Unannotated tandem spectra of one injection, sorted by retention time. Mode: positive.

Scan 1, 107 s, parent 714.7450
106.9515 | 141
122.9247 | 9999
174.9383 | 153
190.9120 | 3830
206.8859 | 3086
242.9251 | 542
258.8992 | 7070
274.8732 | 9794
290.8466 | 947
326.8882 | 316
342.8610 | 928
358.8320 | 256
394.8754 | 511
401.4907 | 121
410.8490 | 884
426.8206 | 226

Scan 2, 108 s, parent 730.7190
82.9246 | 321
85.9836 | 185
94.9859 | 193
122.9247 | 7123
190.9118 | 3061
206.8858 | 3620
228.1254 | 192
258.8993 | 3496
274.8732 | 9999
290.8464 | 1922
326.8863 | 240
342.8606 | 691
346.6600 | 217
358.8329 | 413
410.8475 | 616
426.8228 | 474
670.6882 | 254

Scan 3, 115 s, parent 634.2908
83.0050 | 500
89.0452 | 468
147.0438 | 1411
152.0555 | 638
199.0702 | 596
204.1016 | 3142
218.1164 | 542
245.8385 | 507
268.0730 | 777
276.1229 | 984
292.2029 | 1241
324.1225 | 622
335.1633 | 949
335.2010 | 724
343.0930 | 594
350.1385 | 552
354.1544 | 726
377.3265 | 597
400.1486 | 2357
470.6990 | 509
488.2514 | 1482
558.2633 | 1322
588.2931 | 1659
631.7947 | 614
634.2854 | 9999

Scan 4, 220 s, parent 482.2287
56.9207 | 347
82.9159 | 435
129.1385 | 523
143.9277 | 366
152.8135 | 381
311.0918 | 1079
335.0933 | 637
335.1297 | 1185
350.1822 | 1091
394.1294 | 468
423.9137 | 596
433.2042 | 493
482.2280 | 9999

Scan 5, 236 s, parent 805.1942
68.0023 | 121
273.0393 | 174
335.1209 | 220
335.1614 | 471
376.0806 | 280
392.0887 | 9999
402.0634 | 401
403.0813 | 327
404.0884 | 270
421.1151 | 1698
424.0760 | 812
432.0702 | 355
450.0807 | 198
467.1088 | 6576
531.4000 | 156
659.2982 | 183
746.3215 | 159

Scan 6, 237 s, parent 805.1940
76.0229 | 562
82.9160 | 548
115.0610 | 548
141.1448 | 564
335.1206 | 1011
335.1587 | 1297
392.0891 | 9999
421.1130 | 1116
423.9428 | 636
467.1090 | 7524
563.6361 | 656
746.2405 | 1174

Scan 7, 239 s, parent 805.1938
58.9473 | 117
145.0297 | 103
154.2024 | 109
237.2787 | 126
273.0403 | 209
277.1818 | 128
335.0964 | 228
335.1334 | 335
376.0819 | 333
389.0685 | 232
392.0889 | 9999
402.0625 | 363
403.0820 | 527
404.0895 | 220
420.1136 | 170
421.1156 | 1590
424.0790 | 858
432.0736 | 285
450.0796 | 246
467.1089 | 6484
670.7159 | 133
746.4028 | 167

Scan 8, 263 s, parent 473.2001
76.0799 | 381
82.9915 | 375
120.8631 | 384
249.1449 | 506
252.0628 | 438
270.2396 | 407
311.1465 | 1363
335.0706 | 816
335.1098 | 1152
427.1629 | 722
448.2738 | 449
473.2005 | 9999

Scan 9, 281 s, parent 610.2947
85.0290 | 285
97.0285 | 111
136.0755 | 1348
137.0789 | 406
141.0185 | 120
152.0705 | 1069
153.0738 | 337
164.0705 | 3393
165.0741 | 1200
170.0813 | 834
171.0845 | 238
182.0811 | 1935
183.0847 | 856
196.2238 | 115
239.0963 | 117
271.0600 | 8197
272.0633 | 9999
285.0105 | 183
287.1389 | 2697
287.1693 | 185
288.1422 | 2303
305.1494 | 3833
306.1528 | 3781
355.0692 | 613
389.2755 | 118
434.0863 | 167
447.0918 | 620
448.0943 | 1551
539.2147 | 111

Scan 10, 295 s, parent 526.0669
129.9849 | 601
159.8319 | 562
271.0593 | 801
309.0099 | 700
327.0179 | 2143
345.0281 | 9999
363.0388 | 1282
369.0281 | 1538
387.0388 | 846
397.0213 | 746
413.0190 | 609

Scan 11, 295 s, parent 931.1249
83.9905 | 623
271.0601 | 1313
327.0191 | 1311
345.0284 | 9901
363.0385 | 1267
387.0385 | 1605
579.0605 | 9999
597.0727 | 2712
621.0722 | 1986

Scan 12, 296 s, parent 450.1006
271.0599 | 3889
272.0633 | 9999
273.0656 | 6620
274.0681 | 9599
450.1006 | 1222

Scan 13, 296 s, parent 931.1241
157.8631 | 588
200.8406 | 632
235.8970 | 600
271.0609 | 1307
327.0176 | 1816
345.0269 | 6699
363.0395 | 1074
369.0281 | 1180
387.0389 | 1544
399.0418 | 809
579.0607 | 9999
597.0696 | 2534
621.0698 | 1227

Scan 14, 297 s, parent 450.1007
271.0600 | 3608
272.0635 | 9999
273.0658 | 6635
274.0683 | 9252
450.1016 | 1073

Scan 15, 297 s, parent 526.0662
53.0536 | 385
94.9422 | 478
104.1313 | 565
115.8731 | 472
136.0614 | 546
271.0599 | 749
309.0095 | 780
327.0182 | 2015
345.0280 | 9999
363.0402 | 1774
368.0453 | 626
369.0298 | 992
387.0403 | 1191
397.0228 | 1133

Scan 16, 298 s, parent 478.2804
79.0202 | 134
121.0651 | 262
137.0598 | 727
155.1069 | 145
217.1255 | 157
271.1695 | 356
287.1268 | 199
289.1510 | 180
289.1790 | 918
297.1512 | 186
301.0698 | 1427
302.0743 | 3733
307.1898 | 399
315.1595 | 626
362.1946 | 242
380.2067 | 7031
396.0136 | 155
407.2214 | 317
425.2333 | 621
442.2561 | 207
443.2446 | 441
460.2697 | 2971
478.2805 | 9999

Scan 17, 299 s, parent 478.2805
52.9796 | 144
62.9293 | 177
81.0706 | 239
109.0650 | 274
123.0811 | 313
137.0597 | 638
161.0965 | 353
181.9857 | 172
184.1447 | 171
221.1196 | 178
244.1341 | 209
244.9338 | 189
271.1701 | 204
289.1792 | 1699
301.0703 | 3623
302.0740 | 9999
307.1904 | 1105
315.1619 | 407
380.2065 | 4477
425.2338 | 747
442.2569 | 295
443.2408 | 363
460.2685 | 2378
478.2804 | 8788

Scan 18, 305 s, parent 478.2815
57.9237 | 296
137.0597 | 829
152.0567 | 4528
255.1379 | 455
271.1692 | 462
279.1968 | 299
281.2836 | 311
288.0586 | 1031
289.1497 | 355
289.1789 | 1442
293.2677 | 322
301.0707 | 585
302.0739 | 1409
303.1577 | 335
306.1690 | 1126
307.1895 | 1449
335.1166 | 797
335.1595 | 390
335.1677 | 389
358.1881 | 307
362.1984 | 831
380.2068 | 1015
381.2115 | 387
410.0193 | 350
416.2381 | 349
425.2324 | 517
442.2577 | 749
460.2670 | 2184
478.2785 | 9999

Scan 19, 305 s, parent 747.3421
93.9231 | 686
335.0837 | 886
335.1196 | 2396
335.1566 | 860
540.3223 | 818
585.2909 | 1015
677.2722 | 716
747.3407 | 9999

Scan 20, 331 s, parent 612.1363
61.9583 | 195
82.9310 | 220
119.0475 | 220
286.0469 | 7680
287.0550 | 5908
287.0860 | 380
317.7956 | 281
335.1715 | 636
335.2160 | 478
357.0674 | 550
436.1023 | 9999
436.1623 | 514
488.2123 | 237
612.1328 | 468

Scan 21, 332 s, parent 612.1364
71.0456 | 202
83.0525 | 221
129.8531 | 267
210.8612 | 228
274.2247 | 233
284.1230 | 278
286.0472 | 7504
287.0550 | 6039
436.1027 | 9999
490.7783 | 270
612.1325 | 709

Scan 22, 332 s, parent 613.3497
162.1051 | 99
284.8612 | 99
286.0471 | 206
287.0519 | 653
288.0583 | 282
335.1476 | 170
335.1911 | 308
436.1042 | 289
437.1062 | 1460
478.8356 | 106
578.3047 | 126
595.3356 | 310
596.3219 | 2986
613.3482 | 9999

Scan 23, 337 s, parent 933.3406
323.0553 | 571
327.0104 | 213
435.1437 | 9999
446.0021 | 230
453.1538 | 5380
480.6888 | 278
559.2347 | 1135
577.2438 | 908
595.2505 | 480
629.1900 | 1069
643.5759 | 276
753.2797 | 226
755.0230 | 228
767.2169 | 245
771.2830 | 334
847.9786 | 299

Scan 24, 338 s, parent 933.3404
82.9283 | 323
88.0463 | 410
187.1148 | 476
335.1688 | 749
335.2099 | 1068
435.1435 | 9999
453.1534 | 5688
549.4263 | 508
629.1878 | 703
740.7956 | 475
746.3906 | 872

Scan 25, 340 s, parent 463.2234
123.0553 | 282
135.0806 | 94
137.0598 | 773
138.0631 | 311
154.0860 | 96
173.0956 | 60
177.0880 | 77
191.1066 | 374
207.0992 | 196
253.1408 | 81
273.1851 | 63
274.1887 | 159
287.0550 | 5209
291.1951 | 100
292.1989 | 346
330.1772 | 61
347.2039 | 76
410.2429 | 60
428.2528 | 179
445.2790 | 88
463.2235 | 9999

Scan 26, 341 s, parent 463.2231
81.0701 | 70
123.0555 | 215
135.0804 | 95
137.0596 | 243
138.0630 | 131
191.1065 | 388
207.0984 | 74
274.1893 | 87
287.0549 | 2651
291.1947 | 276
292.1989 | 599
304.1628 | 137
335.1990 | 58
410.2410 | 90
428.2512 | 281
446.2610 | 208
463.2237 | 9999

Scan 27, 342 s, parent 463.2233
81.0705 | 610
82.0737 | 197
119.0856 | 164
123.0804 | 157
125.0958 | 146
135.0804 | 186
137.0598 | 1085
138.0628 | 460
147.0803 | 152
163.0745 | 128
177.0893 | 152
189.1121 | 200
191.1071 | 276
192.1098 | 148
193.1218 | 178
207.0985 | 227
211.1328 | 497
212.1362 | 392
223.1324 | 257
224.1361 | 178
273.1854 | 519
274.1880 | 1083
286.1524 | 236
287.0549 | 6757
291.1953 | 4717
292.1988 | 9999
303.1575 | 365
304.1625 | 810
316.1642 | 149
335.1797 | 151
392.2301 | 221
410.2403 | 1018
428.2513 | 1811
445.2772 | 190
446.2619 | 2273
463.2226 | 4724

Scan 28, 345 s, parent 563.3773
68.0879 | 423
72.9447 | 410
90.0834 | 441
177.0883 | 8388
193.1199 | 877
207.0990 | 9999
223.1301 | 4023
253.1404 | 7206
283.1510 | 2064
304.8716 | 494
329.1912 | 2442
353.0668 | 481
446.0243 | 493

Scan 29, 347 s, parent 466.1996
90.0557 | 564
98.8603 | 365
108.8856 | 361
111.0683 | 409
135.0797 | 782
157.0036 | 462
173.0964 | 1811
219.1006 | 476
227.0833 | 9999
237.1799 | 440
284.8983 | 452
339.6503 | 399
359.1404 | 751
466.1970 | 5302

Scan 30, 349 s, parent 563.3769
57.8911 | 302
59.0500 | 342
79.0150 | 378
82.9264 | 328
82.9706 | 308
129.0958 | 364
174.1721 | 413
177.0883 | 9979
193.1197 | 1037
207.0989 | 9999
223.1305 | 4807
253.1405 | 6723
277.8132 | 368
283.1514 | 2156
299.1822 | 656
329.1932 | 2130
335.1442 | 752
335.1833 | 1269
375.0150 | 405

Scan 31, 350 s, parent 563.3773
62.9201 | 298
82.9183 | 539
87.0065 | 321
96.8840 | 357
96.9785 | 348
131.1061 | 326
177.0883 | 9999
193.1202 | 956
207.0988 | 9481
223.1301 | 4824
253.1407 | 7050
283.1504 | 2106
299.1829 | 637
329.1934 | 2195
335.1510 | 682
335.1890 | 1301

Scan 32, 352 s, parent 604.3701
86.0604 | 1394
91.9236 | 422
116.1075 | 482
152.0062 | 361
230.1747 | 9999
231.1603 | 583
237.9810 | 426
326.2330 | 933
335.1452 | 727
335.1833 | 1111
335.2445 | 615
344.2432 | 4072
392.2284 | 1499
424.3046 | 506
442.3146 | 2888
604.3698 | 883

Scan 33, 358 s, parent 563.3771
82.9277 | 260
131.1065 | 553
177.0884 | 9999
193.1193 | 958
207.0989 | 9579
223.1302 | 5683
253.1407 | 6547
283.1511 | 2232
299.1838 | 471
329.1935 | 2489
335.1496 | 358
335.1906 | 788
347.2735 | 256
461.2848 | 276
553.4381 | 279

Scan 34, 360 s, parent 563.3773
131.1068 | 259
177.0883 | 8730
193.1198 | 1327
207.0990 | 9999
223.1300 | 4826
253.1404 | 7299
269.1709 | 274
283.1511 | 2408
299.1824 | 431
329.1941 | 1946
335.1935 | 754
369.2239 | 629

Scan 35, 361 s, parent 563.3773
59.0501 | 165
177.0883 | 8490
193.1199 | 785
207.0989 | 9999
223.1300 | 4528
236.1658 | 207
251.1247 | 187
253.1406 | 7587
269.1722 | 211
283.1519 | 2364
299.1824 | 435
329.1937 | 2020
335.1428 | 416
335.1833 | 707
369.2257 | 724
390.6565 | 212

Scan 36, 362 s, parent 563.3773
59.0500 | 319
95.8585 | 182
112.1168 | 174
123.0471 | 234
131.1064 | 314
177.0884 | 9164
193.0356 | 191
193.1194 | 895
205.9134 | 189
207.0989 | 9999
223.1301 | 4792
253.1407 | 7709
283.1512 | 2173
288.1877 | 195
299.1815 | 570
329.1928 | 1926
337.1968 | 218
356.1712 | 213
369.2242 | 457
399.6900 | 199

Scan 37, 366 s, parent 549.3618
53.9500 | 476
130.1223 | 514
162.9427 | 595
163.0730 | 3288
177.0882 | 9999
179.1039 | 878
207.0989 | 8612
209.1145 | 1163
223.1299 | 5078
239.1251 | 2088
253.1409 | 6201
269.1360 | 1357
283.1537 | 1111
315.1785 | 1262
335.1389 | 1034
335.1779 | 2358
405.9079 | 554

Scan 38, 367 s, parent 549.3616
59.0500 | 586
146.8270 | 561
163.0729 | 4135
177.0883 | 9999
179.1036 | 1279
180.1023 | 590
193.1195 | 998
207.0989 | 9359
223.1308 | 5048
239.1247 | 2756
253.1409 | 8393
258.7421 | 715
260.9913 | 709
269.1348 | 1246
283.1503 | 1033
315.1776 | 1214
324.9521 | 756
373.2246 | 613

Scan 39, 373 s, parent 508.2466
86.0970 | 9999
87.8918 | 413
105.9935 | 332
227.0834 | 2863
508.2447 | 2488

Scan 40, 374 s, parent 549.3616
55.0279 | 431
70.0568 | 455
108.9280 | 502
113.0462 | 463
163.0731 | 4157
177.0884 | 9320
179.1035 | 885
193.1199 | 1311
207.0990 | 9999
209.1143 | 723
223.1301 | 5512
223.1486 | 695
239.1249 | 2199
253.1412 | 8359
269.1363 | 1571
283.1516 | 1433
314.7014 | 538
315.1755 | 975
325.1987 | 889
335.1542 | 698
335.1902 | 1943
335.2498 | 551

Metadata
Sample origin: Silybum marianum
Instrument: Orbitrap Fusion
Run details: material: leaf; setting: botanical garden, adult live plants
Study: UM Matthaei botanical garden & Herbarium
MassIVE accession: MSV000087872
